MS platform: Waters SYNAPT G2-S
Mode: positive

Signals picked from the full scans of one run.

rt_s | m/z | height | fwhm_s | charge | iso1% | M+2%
118 | 217.105 | 9.1e3 | 17 | - | - | -
118 | 261.131 | 9.0e3 | 12 | - | - | -
118 | 233.078 | 5.4e3 | 12 | - | - | -
118 | 439.340 | 3.5e3 | 17 | - | - | -
118 | 316.210 | 2.2e3 | 17 | - | - | -
118 | 460.250 | 2.1e3 | 17 | - | - | -
118 | 239.148 | 2.0e3 | 29 | - | - | -
122 | 514.281 | 6.9e3 | 21 | 1 | 29 | -
122 | 473.263 | 2.7e3 | 29 | 1 | 31 | -
122 | 552.236 | 2.6e3 | 21 | - | - | -
126 | 663.450 | 2.2e3 | 58 | - | - | -
131 | 136.039 | 1.0e4 | 29 | 1 | 12 | -
131 | 798.532 | 5.1e3 | 59 | - | - | -
131 | 153.066 | 4.3e3 | 29 | - | - | -
131 | 279.093 | 2.3e3 | 189 | - | - | -
131 | 154.050 | 2.0e3 | 25 | - | - | -
131 | 209.173 | 1.8e3 | 16 | - | - | -
134 | 846.529 | 5.7e3 | 17 | - | - | -
139 | 803.243 | 1.8e3 | 45 | - | - | -
143 | 798.518 | 3.6e3 | 34 | 1 | 30 | -
143 | 503.304 | 2.1e3 | 38 | - | - | -
143 | 356.069 | 1.7e3 | 226 | - | - | -
148 | 849.441 | 3.8e3 | 38 | - | - | -
148 | 824.555 | 2.8e3 | 53 | - | - | -
148 | 514.532 | 2.2e3 | 266 | - | - | -
148 | 103.956 | 2.1e3 | 55 | - | - | -
148 | 785.483 | 2.1e3 | 33 | - | - | -
148 | 725.226 | 1.9e3 | 45 | - | - | -
151 | 646.406 | 1.9e3 | 29 | - | - | -
151 | 361.366 | 1.8e3 | 29 | - | - | -
151 | 149.023 | 1.7e3 | 260 | - | - | -
151 | 560.254 | 1.7e3 | 41 | - | - | -
155 | 606.373 | 2.2e3 | 45 | 1 | 34 | -
155 | 458.470 | 2.0e3 | 280 | - | - | -
155 | 448.341 | 1.9e3 | 38 | - | - | -
160 | 594.373 | 3.7e3 | 55 | 1 | 37 | -
160 | 319.114 | 3.4e3 | 29 | - | - | -
160 | 676.414 | 3.0e3 | 29 | 1 | 32 | -
160 | 622.403 | 2.7e3 | 42 | 1 | 35 | -
160 | 538.255 | 1.7e3 | 38 | - | - | -
